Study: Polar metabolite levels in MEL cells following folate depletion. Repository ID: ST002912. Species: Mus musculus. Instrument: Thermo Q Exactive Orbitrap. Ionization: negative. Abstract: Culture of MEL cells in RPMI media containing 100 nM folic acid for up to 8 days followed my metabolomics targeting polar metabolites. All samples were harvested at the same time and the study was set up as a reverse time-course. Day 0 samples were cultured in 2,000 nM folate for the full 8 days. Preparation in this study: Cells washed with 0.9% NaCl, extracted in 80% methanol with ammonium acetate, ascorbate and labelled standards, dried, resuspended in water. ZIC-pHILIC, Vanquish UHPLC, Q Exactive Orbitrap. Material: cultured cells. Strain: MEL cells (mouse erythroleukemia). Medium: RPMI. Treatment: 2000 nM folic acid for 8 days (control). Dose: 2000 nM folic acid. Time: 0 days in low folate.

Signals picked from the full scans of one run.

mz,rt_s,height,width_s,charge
157.051,489,3.1e4,21,-
132.030,489,3.1e4,9,-
203.093,489,3.1e4,16,-
147.036,489,3.0e4,9,-
115.060,489,2.9e4,9,-
95.012,489,2.9e4,16,-
325.019,489,2.8e4,12,-
346.057,489,2.6e4,16,-
401.059,491,4.1e5,83,1
129.025,491,8.1e4,19,-
216.033,491,5.9e4,60,-
175.062,491,5.2e4,21,-
196.075,491,4.9e4,9,-
250.987,491,4.4e4,21,-
113.000,491,4.3e4,42,-
192.973,491,4.0e4,32,-
364.986,491,3.2e4,14,-
100.988,491,3.1e4,23,-
138.988,491,3.1e4,14,-
77.970,491,2.8e4,14,-
213.078,491,2.7e4,12,-
218.031,494,3.9e5,62,-
152.981,494,2.6e5,76,-
171.078,494,1.1e5,14,-
215.013,494,9.6e4,53,-
398.059,494,8.8e4,71,-
170.994,494,6.7e4,23,-
258.922,494,5.9e4,55,-
122.025,494,4.4e4,64,-
93.035,494,4.1e4,21,-
340.205,494,3.0e4,14,-
173.082,496,2.5e5,14,-
164.039,496,1.6e5,14,-
162.041,496,9.5e4,76,-
143.035,496,7.6e4,23,-
116.929,496,6.9e4,74,-
134.047,496,6.2e4,19,-
216.063,496,4.8e4,9,-
277.145,496,3.7e4,39,-
112.004,496,3.4e4,9,-
304.116,498,2.4e5,18,-
286.105,498,1.1e5,16,-
170.053,498,7.3e4,9,-
580.261,498,4.6e4,44,-
127.052,498,3.4e4,12,-
154.015,498,3.3e4,19,-
197.958,498,3.1e4,30,-
88.012,498,2.9e4,16,-
190.950,498,2.5e4,9,-
206.047,498,2.5e4,14,-
95.980,501,4.1e5,32,-
111.020,501,3.5e5,16,-
133.015,501,3.0e5,41,-
125.900,501,1.2e5,14,-
325.042,501,9.9e4,16,-
205.000,501,9.0e4,18,-
243.063,501,6.1e4,12,-
94.978,501,6.1e4,12,-
244.999,501,5.6e4,9,-
205.037,501,5.2e4,16,-
353.038,501,4.8e4,12,-
399.043,501,4.5e4,23,-
205.160,501,4.5e4,35,-
211.035,501,4.1e4,21,-
213.187,501,3.8e4,9,-
140.072,501,3.7e4,18,-
201.078,501,3.2e4,12,-
124.041,501,2.7e4,9,-
234.043,501,2.7e4,12,-
96.978,503,2.9e5,18,-
135.971,503,2.7e5,30,-
172.002,503,2.1e5,30,-
243.028,503,2.1e5,32,-
202.073,503,1.7e5,14,-
378.099,503,1.6e5,12,-
380.049,503,9.9e4,32,-
188.546,503,8.9e4,9,-
245.115,503,7.0e4,18,-
160.026,503,4.8e4,44,-
258.026,503,4.4e4,9,-
373.024,503,2.9e4,9,-
123.902,505,4.4e5,12,-
267.026,505,4.3e5,12,-
437.072,505,3.3e5,12,-
305.046,505,2.5e5,25,-
128.983,505,1.6e5,18,-
181.072,505,1.5e5,14,-
342.078,505,1.3e5,12,-
408.061,505,9.9e4,9,-
337.042,505,8.5e4,44,-
80.965,505,8.5e4,74,-
178.073,505,8.3e4,9,-
370.091,505,6.0e4,9,-
127.015,505,3.4e4,18,-
135.045,505,3.3e4,9,-
285.537,508,1.9e5,14,-
125.901,508,1.6e5,9,-
435.056,508,1.6e5,12,-
195.052,508,1.4e5,21,-
379.017,508,1.2e5,39,-
406.045,508,9.4e4,23,-
178.816,508,8.0e4,9,-
80.917,508,6.4e4,14,-
513.077,508,5.7e4,7,-
572.083,510,4.7e5,16,1
136.864,510,3.9e5,25,-
303.003,510,2.6e5,9,-
349.018,510,1.3e5,14,-
403.030,510,1.3e5,14,-
257.042,510,9.0e4,18,-
355.053,512,5.5e5,11,-
334.048,512,5.0e5,11,-
309.047,512,4.4e5,9,-
353.055,512,4.0e5,11,-
199.806,512,3.8e5,11,-
365.055,512,3.8e5,11,-
352.071,512,2.5e5,11,-
108.938,512,2.2e5,14,-
74.962,512,2.1e5,11,-
192.989,512,2.1e5,9,-
350.055,512,1.9e5,9,-
136.892,512,1.3e5,9,-
190.008,512,1.2e5,16,-
201.803,512,9.9e4,9,-
326.074,512,9.8e4,9,-
166.976,515,4.9e5,14,-
200.021,515,4.4e5,30,-
134.895,515,3.7e5,14,-
160.843,515,2.9e5,11,-
169.834,515,2.5e5,11,-
168.837,515,2.5e5,16,-
334.060,515,2.5e5,9,-
167.837,515,2.5e5,11,-
269.015,515,2.2e5,11,-
363.039,515,2.1e5,14,-
252.055,515,1.8e5,14,-
245.126,515,1.5e5,16,-
171.832,515,1.4e5,7,-
154.869,515,1.2e5,9,-
204.016,515,1.1e5,23,-
248.979,515,9.5e4,9,-
78.919,515,8.2e4,9,-
228.878,515,8.1e4,11,-
170.834,517,3.0e5,30,-
108.902,517,2.8e5,9,-
313.005,517,2.7e5,14,-
226.905,517,2.4e5,11,-
409.045,517,1.8e5,32,-
152.884,517,1.7e5,11,-
152.872,517,1.6e5,16,-
217.017,517,1.4e5,23,-
162.041,517,1.3e5,16,-
229.109,517,1.2e5,16,-
230.004,517,1.2e5,9,-
113.991,517,9.6e4,23,-
228.016,517,7.3e4,9,-
246.058,519,4.5e5,30,-
198.955,519,3.7e5,14,-
126.904,519,3.4e5,34,-
229.003,519,3.2e5,18,-
116.983,519,3.0e5,28,-
372.972,519,2.7e5,16,-
248.055,519,1.9e5,18,-
229.013,519,1.9e5,11,-
161.843,519,1.8e5,16,-
90.028,519,1.4e5,16,-
182.029,519,1.0e5,16,-
408.061,519,1.0e5,14,-
100.971,519,8.3e4,14,-
97.002,519,7.7e4,11,-
128.892,521,3.6e5,16,-
130.890,521,3.6e5,18,-
252.942,521,3.6e5,18,-
96.922,521,3.4e5,25,-
148.864,521,3.3e5,20,-
108.902,521,3.2e5,23,-
128.901,521,2.8e5,21,-
358.127,521,2.4e5,14,-
293.998,521,2.3e5,11,-
132.887,521,2.0e5,16,-
254.939,521,1.8e5,16,-
99.970,521,1.7e5,25,-
210.034,521,1.7e5,32,-
172.831,521,1.6e5,23,-
312.909,521,1.5e5,11,-
274.178,521,1.3e5,9,-
208.047,521,1.2e5,9,-
360.088,521,1.2e5,9,-
96.996,521,7.5e4,9,-
290.089,524,3.9e5,16,-
129.056,524,2.5e5,43,-
283.031,524,2.4e5,16,-
96.973,524,1.9e5,9,-
321.005,524,1.2e5,11,-
145.062,524,1.1e5,14,-
100.988,524,7.0e4,16,-
214.001,524,6.6e4,9,-
326.066,526,4.8e5,16,-
319.008,526,3.8e5,14,-
110.899,526,2.5e5,25,-
130.958,528,4.1e5,25,-
216.994,528,3.8e5,23,-
288.910,528,3.2e5,16,-
182.988,528,2.6e5,14,-
196.986,528,2.6e5,18,-
232.925,528,2.3e5,11,-
361.009,528,1.8e5,11,-
268.902,528,1.1e5,9,-
140.976,528,1.0e5,11,-
130.925,528,8.7e4,14,-
96.945,528,8.4e4,11,-
113.991,528,7.8e4,9,-
242.008,530,4.5e5,30,-
209.935,530,3.7e5,18,-
162.843,530,3.4e5,14,-
166.015,530,2.0e5,27,-
329.154,530,1.9e5,18,-
130.999,530,1.8e5,30,-
187.098,530,1.4e5,25,-
287.912,530,1.2e5,16,-
246.011,530,1.2e5,9,-
133.051,530,9.3e4,9,-
99.011,530,8.8e4,9,-
168.013,533,4.3e5,23,-
74.940,533,3.5e5,18,-
152.989,533,3.1e5,16,-
164.013,533,3.0e5,16,-
162.071,533,2.9e5,11,-
164.840,533,2.8e5,16,-
145.051,533,2.7e5,23,-
183.007,533,2.0e5,18,-
159.067,533,1.8e5,20,-
225.995,533,1.3e5,18,-
142.973,533,1.0e5,9,-
166.010,533,9.3e4,11,-
116.036,535,5.2e5,29,-
119.035,535,5.2e5,41,-
152.996,535,4.5e5,23,-
103.999,535,4.2e5,14,-
97.973,535,3.5e5,32,-
142.051,535,3.3e5,29,-
158.083,535,2.7e5,32,-
98.974,535,2.5e5,34,-
113.000,535,2.2e5,32,-
125.001,535,2.2e5,16,-
122.025,535,2.0e5,29,-
144.067,535,1.9e5,16,-
134.046,535,1.9e5,18,-
132.955,535,1.7e5,27,-
199.051,535,1.6e5,11,-
249.110,535,1.4e5,11,-
511.102,535,6.6e4,7,-
75.009,537,5.6e5,36,-
247.005,537,5.0e5,11,-
350.032,537,4.7e5,16,-
223.998,537,4.6e5,34,-
175.014,537,3.5e5,11,-
124.988,537,3.1e5,32,-
193.024,537,2.9e5,29,-
208.002,537,2.6e5,16,-
172.026,537,2.5e5,16,-
207.015,537,2.4e5,25,-
347.076,537,2.3e5,18,-
96.967,537,2.2e5,18,-
244.005,537,1.9e5,16,-
201.052,537,1.8e5,7,-
607.136,537,1.8e5,11,-
131.024,537,1.4e5,34,-
146.046,537,1.3e5,25,-
96.995,537,9.5e4,11,-
91.745,537,7.9e4,9,-
352.029,540,5.3e5,11,-
226.982,540,4.3e5,18,-
226.884,540,4.2e5,18,-
367.107,540,4.0e5,9,-
112.012,540,3.8e5,16,-
160.842,540,3.7e5,14,-
408.061,540,3.7e5,7,-
162.840,540,3.3e5,18,-
127.999,540,2.8e5,98,-
73.030,540,2.7e5,16,-
82.954,540,2.7e5,14,-
188.021,540,2.7e5,27,-
396.097,540,2.2e5,11,-
127.015,540,1.8e5,9,-
164.837,540,1.4e5,7,-
407.991,540,1.3e5,9,-
248.055,540,1.1e5,11,-
609.133,540,8.1e4,11,-
127.040,540,8.1e4,11,-
136.864,542,3.7e5,25,-
448.124,542,2.6e5,9,-
108.938,542,2.3e5,11,-
766.116,542,2.3e5,18,-
226.049,542,1.5e5,11,-
98.025,542,1.4e5,23,-
136.892,542,1.1e5,14,-
138.020,542,8.8e4,16,-
112.041,542,8.0e4,11,-
199.806,544,4.7e5,14,-
382.552,544,3.1e5,23,-
274.982,544,2.7e5,14,-
357.069,544,2.1e5,11,-
316.118,544,1.9e5,7,-
74.962,544,1.6e5,16,-
241.218,544,1.4e5,18,-
226.906,544,1.2e5,11,-
292.032,544,1.1e5,11,-
136.041,544,1.1e5,16,-
201.803,544,1.1e5,11,-
248.024,544,1.0e5,14,-
281.249,544,9.6e4,18,-
110.935,544,7.3e4,11,-
152.884,544,6.4e4,9,-
110.025,546,4.5e5,23,-
254.016,546,3.2e5,16,-
92.048,546,2.6e5,11,-
96.978,546,2.4e5,11,-
237.125,546,1.8e5,32,-
243.028,546,1.5e5,16,-
355.053,546,1.4e5,14,-
80.965,546,1.1e5,18,-
94.993,546,1.1e5,14,-
294.180,546,9.8e4,14,-
310.115,546,8.0e4,9,-
137.941,546,7.8e4,14,-
215.115,546,7.6e4,9,-
126.020,546,5.7e4,14,-
694.134,549,4.9e5,18,1
347.027,549,3.6e5,18,-
143.035,549,2.8e5,20,-
321.047,549,2.7e5,16,-
130.088,549,2.6e5,20,-
380.048,549,2.4e5,14,-
337.042,549,2.3e5,16,-
100.004,549,2.1e5,18,-
346.562,549,1.7e5,14,-
365.055,549,1.2e5,9,-
394.081,549,1.0e5,16,-
156.968,549,9.7e4,11,-
313.005,549,9.4e4,11,-
101.061,549,7.7e4,14,-
368.039,549,7.7e4,9,-
227.092,549,6.1e4,9,-
517.212,549,3.0e4,7,-
391.034,551,4.8e5,23,-
166.055,551,4.0e5,20,-
76.970,551,4.0e5,23,-
114.056,551,2.4e5,23,-
135.971,551,2.3e5,18,-
311.170,551,2.2e5,23,-
157.124,551,2.0e5,18,-
283.265,551,1.8e5,18,-
327.132,551,1.6e5,14,-
538.084,551,1.5e5,9,-
398.059,551,1.2e5,14,-
692.118,551,1.0e5,9,-
171.140,551,1.0e5,16,-
141.017,551,9.9e4,14,-
171.103,551,9.5e4,11,-
143.072,551,9.0e4,16,-
137.036,551,7.8e4,14,-
379.017,551,7.7e4,9,-
124.041,551,7.7e4,9,-
297.154,551,7.1e4,14,-
153.017,551,6.8e4,9,-
576.033,553,4.8e5,9,1
95.980,553,4.1e5,20,-
161.046,553,3.7e5,16,-
172.958,553,2.7e5,16,-
486.057,553,2.6e5,7,-
318.078,553,2.5e5,14,-
231.099,553,1.3e5,9,-
219.176,553,1.2e5,16,-
152.981,553,1.2e5,14,-
390.038,553,1.1e5,16,-
102.056,553,1.1e5,18,-
199.171,553,1.1e5,14,-
220.029,553,1.0e5,11,-
190.008,553,9.5e4,16,-
96.985,553,9.4e4,9,-
116.973,553,8.2e4,9,-
122.968,553,7.4e4,14,-
336.329,553,6.8e4,9,-
409.045,555,3.2e5,11,-
121.030,555,3.1e5,20,-
390.050,555,2.7e5,20,-
73.570,555,2.6e5,11,-
73.569,555,2.1e5,11,-
854.138,555,2.0e5,9,-
558.067,555,1.8e5,9,-
144.976,555,1.8e5,16,-
684.089,555,1.7e5,9,-
207.015,555,1.4e5,11,-
116.072,555,1.3e5,16,-
234.008,555,1.3e5,9,-
307.034,555,1.2e5,9,-
504.068,555,4.6e4,7,-
121.041,558,3.2e5,9,-
72.993,560,2.9e5,45,-
